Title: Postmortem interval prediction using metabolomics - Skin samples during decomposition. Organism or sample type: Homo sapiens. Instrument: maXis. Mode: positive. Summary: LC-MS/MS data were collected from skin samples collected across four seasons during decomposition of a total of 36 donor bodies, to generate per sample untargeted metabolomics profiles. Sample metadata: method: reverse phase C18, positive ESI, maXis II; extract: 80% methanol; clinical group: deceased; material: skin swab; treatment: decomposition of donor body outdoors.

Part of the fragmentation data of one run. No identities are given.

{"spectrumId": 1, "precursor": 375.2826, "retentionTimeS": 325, "peaks": [[149.058, 1000], [355.261, 695], [105.034, 362], [356.276, 350], [373.281, 298], [303.238, 293], [277.220, 288], [150.062, 212], [109.104, 209], [337.270, 172], [373.245, 167], [247.069, 165], [187.150, 160], [196.139, 158]]}

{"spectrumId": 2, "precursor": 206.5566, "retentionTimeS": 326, "peaks": [[105.032, 1000], [192.035, 247], [106.038, 239], [131.998, 207], [128.957, 155], [178.995, 155], [197.011, 155], [201.984, 135]]}

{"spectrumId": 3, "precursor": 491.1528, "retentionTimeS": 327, "peaks": [[334.094, 1000], [105.035, 497], [149.062, 318], [475.112, 230], [475.077, 155], [371.071, 154], [389.095, 152], [476.104, 122], [160.994, 112], [335.101, 112], [120.081, 110], [346.201, 98], [394.212, 98], [219.153, 97]]}

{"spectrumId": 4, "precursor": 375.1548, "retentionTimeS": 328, "peaks": [[149.059, 1000], [150.065, 252], [149.018, 214], [109.100, 99], [163.161, 75], [111.120, 52], [105.071, 49], [151.067, 44], [373.253, 38], [217.948, 35], [175.100, 34], [245.209, 33], [139.141, 32], [217.173, 32]]}

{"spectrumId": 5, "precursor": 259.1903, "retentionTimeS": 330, "peaks": [[189.109, 1000], [189.083, 542], [125.112, 496], [97.105, 458], [98.097, 458], [171.035, 420], [109.092, 405], [171.108, 382], [99.079, 351], [257.199, 313], [118.087, 305], [173.131, 290], [257.226, 275]]}

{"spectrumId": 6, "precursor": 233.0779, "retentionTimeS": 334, "peaks": [[233.079, 1000], [149.134, 41], [175.148, 28], [189.086, 25], [217.201, 25], [218.070, 7]]}

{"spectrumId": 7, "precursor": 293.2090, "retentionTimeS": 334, "peaks": [[293.208, 1000], [277.218, 143], [173.111, 113], [247.201, 89], [115.029, 87], [269.097, 86], [99.086, 84], [135.114, 84], [191.177, 80], [165.087, 78], [259.199, 78], [123.082, 77], [125.098, 77], [163.077, 75]]}

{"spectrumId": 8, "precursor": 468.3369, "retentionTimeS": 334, "peaks": [[468.332, 1000], [451.307, 653], [451.275, 463], [433.297, 330], [336.207, 319], [447.294, 288], [424.258, 232], [141.092, 228], [207.144, 228], [95.091, 214], [295.168, 211], [431.311, 211], [159.122, 207], [415.293, 200]]}

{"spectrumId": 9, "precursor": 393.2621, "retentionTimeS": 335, "peaks": [[393.263, 1000], [261.111, 177], [133.074, 129], [189.130, 109], [291.281, 109], [375.098, 109], [391.322, 108], [289.183, 105], [97.104, 102], [391.308, 99], [89.058, 92], [349.116, 92], [377.230, 86], [249.149, 85]]}

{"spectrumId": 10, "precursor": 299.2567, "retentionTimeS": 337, "peaks": [[299.255, 1000], [297.241, 418], [207.167, 355], [95.083, 349], [193.160, 332], [279.206, 267], [263.230, 264], [169.125, 250], [155.142, 247], [253.207, 247], [200.209, 239], [165.140, 230], [280.238, 224], [262.227, 213]]}

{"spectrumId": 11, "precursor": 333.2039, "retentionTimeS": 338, "peaks": [[333.199, 1000], [149.061, 423], [316.212, 63], [149.035, 54], [88.041, 51], [97.071, 49], [280.241, 48], [283.011, 47], [223.170, 46], [279.204, 46], [150.063, 44], [331.152, 44], [314.208, 39], [259.040, 38]]}

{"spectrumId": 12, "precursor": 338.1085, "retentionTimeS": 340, "peaks": [[338.107, 1000], [279.211, 154], [291.201, 80], [321.196, 66], [191.139, 63], [319.251, 61], [285.221, 56], [336.193, 53], [197.025, 52], [301.190, 50], [175.106, 46], [181.082, 46], [336.310, 46], [239.174, 45]]}

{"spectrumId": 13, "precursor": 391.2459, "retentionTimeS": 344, "peaks": [[391.241, 1000], [328.281, 256], [366.202, 220], [329.118, 216], [235.175, 212], [125.096, 201], [153.086, 183], [291.157, 183], [204.065, 179], [367.175, 179], [268.173, 176], [349.232, 176], [369.166, 176], [123.059, 165]]}

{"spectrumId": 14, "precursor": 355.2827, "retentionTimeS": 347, "peaks": [[263.239, 1000], [245.228, 832], [245.206, 645], [337.265, 545], [109.100, 407], [355.279, 322], [133.107, 313], [175.149, 307], [353.230, 307], [332.311, 298], [264.244, 265], [265.250, 262], [141.128, 247], [321.239, 217]]}

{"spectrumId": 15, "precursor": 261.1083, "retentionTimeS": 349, "peaks": [[261.106, 1000], [117.093, 90], [259.195, 83], [126.085, 74], [243.134, 69], [163.119, 64], [113.093, 60], [228.176, 59], [259.131, 59], [173.084, 57], [169.085, 52], [243.228, 49], [210.140, 46], [95.089, 45]]}

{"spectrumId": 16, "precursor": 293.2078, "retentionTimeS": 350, "peaks": [[293.207, 1000], [277.215, 172], [291.202, 161], [275.207, 144], [97.071, 130], [199.149, 125], [291.171, 125], [147.109, 113], [170.073, 111], [153.080, 105], [173.122, 105], [225.183, 102], [245.067, 102], [110.105, 100]]}

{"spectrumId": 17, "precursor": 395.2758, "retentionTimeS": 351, "peaks": [[395.281, 1000], [393.358, 196], [333.191, 186], [393.250, 157], [287.208, 146], [380.187, 138], [337.098, 136], [312.212, 122], [297.252, 120], [368.285, 118], [173.076, 113], [304.287, 111], [265.119, 107], [239.162, 99]]}

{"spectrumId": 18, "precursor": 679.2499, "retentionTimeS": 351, "peaks": [[365.136, 1000], [337.106, 302], [366.140, 219], [337.051, 122], [338.108, 121], [365.087, 121], [366.093, 74], [365.258, 67], [294.221, 51], [363.251, 46], [677.289, 43], [364.244, 42], [367.142, 42], [139.079, 41]]}

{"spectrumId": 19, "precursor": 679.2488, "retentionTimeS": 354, "peaks": [[365.135, 1000], [337.105, 461], [366.140, 192], [365.060, 93], [366.105, 86], [363.215, 75], [338.120, 68], [367.153, 67], [338.078, 61], [677.397, 53], [277.214, 50], [335.185, 49], [351.212, 48], [381.190, 47]]}

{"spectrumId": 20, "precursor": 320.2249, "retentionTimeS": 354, "peaks": [[301.214, 1000], [318.237, 412], [301.180, 288], [302.226, 269], [302.209, 214], [245.132, 81], [223.132, 78], [152.060, 77], [304.232, 74], [151.096, 71], [279.835, 66], [235.134, 65], [303.164, 65], [231.018, 60]]}

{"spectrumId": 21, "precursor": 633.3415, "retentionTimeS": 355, "peaks": [[337.107, 1000], [335.189, 394], [353.201, 389], [338.109, 212], [354.206, 161], [337.236, 148], [613.409, 129], [365.139, 116], [338.079, 108], [366.134, 102], [336.187, 98], [317.179, 94], [631.399, 93], [595.390, 81]]}

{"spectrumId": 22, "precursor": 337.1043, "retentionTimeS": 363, "peaks": [[337.100, 1000], [335.222, 388], [147.121, 32], [193.130, 27], [175.109, 25], [277.244, 25], [289.221, 25], [295.202, 24], [317.191, 24], [321.254, 24], [335.063, 24], [110.974, 23], [177.119, 23], [263.023, 23]]}

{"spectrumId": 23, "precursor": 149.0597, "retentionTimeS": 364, "peaks": [[149.062, 1000], [105.028, 100]]}

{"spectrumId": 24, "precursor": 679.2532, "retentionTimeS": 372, "peaks": [[365.135, 1000], [337.105, 506], [366.144, 315], [366.100, 114], [338.113, 107], [677.426, 81], [365.038, 63], [367.140, 50], [113.071, 36], [677.308, 34], [142.089, 32], [338.290, 31], [281.159, 31]]}

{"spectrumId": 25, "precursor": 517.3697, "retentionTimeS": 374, "peaks": [[517.365, 1000], [515.337, 165], [515.295, 128], [481.365, 105], [245.100, 95], [177.115, 83], [163.068, 80], [248.208, 79], [403.179, 77], [292.204, 76], [89.056, 73], [451.135, 73], [227.140, 72], [498.346, 72]]}

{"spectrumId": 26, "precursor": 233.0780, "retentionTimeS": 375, "peaks": [[233.076, 1000], [93.061, 54]]}

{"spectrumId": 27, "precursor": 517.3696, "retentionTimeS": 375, "peaks": [[517.369, 1000], [227.126, 75], [245.130, 61], [499.372, 51], [123.119, 48], [181.144, 44], [337.115, 44], [147.083, 40], [515.344, 40], [254.141, 37], [309.057, 37], [127.149, 36], [177.116, 36], [118.069, 33]]}

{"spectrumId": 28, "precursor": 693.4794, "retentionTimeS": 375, "peaks": [[693.478, 1000], [691.394, 94], [133.089, 74], [117.090, 52], [365.138, 49], [691.947, 47], [337.095, 47], [287.155, 45], [396.265, 45], [691.442, 45], [657.427, 42], [376.211, 41], [184.058, 37], [379.251, 36]]}

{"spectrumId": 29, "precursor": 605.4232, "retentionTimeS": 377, "peaks": [[605.423, 1000], [337.105, 203], [603.380, 81], [365.137, 72], [293.206, 44], [337.236, 41], [247.202, 40], [338.115, 36], [338.090, 30], [177.111, 28], [147.084, 27], [309.188, 27], [409.348, 26], [311.199, 25]]}

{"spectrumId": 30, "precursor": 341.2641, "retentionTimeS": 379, "peaks": [[341.263, 1000], [163.075, 183], [323.262, 64], [339.252, 34], [153.124, 34], [323.168, 32], [163.001, 30], [167.175, 30], [95.059, 27], [228.143, 27], [165.163, 26], [164.081, 25], [175.109, 25], [299.140, 25]]}
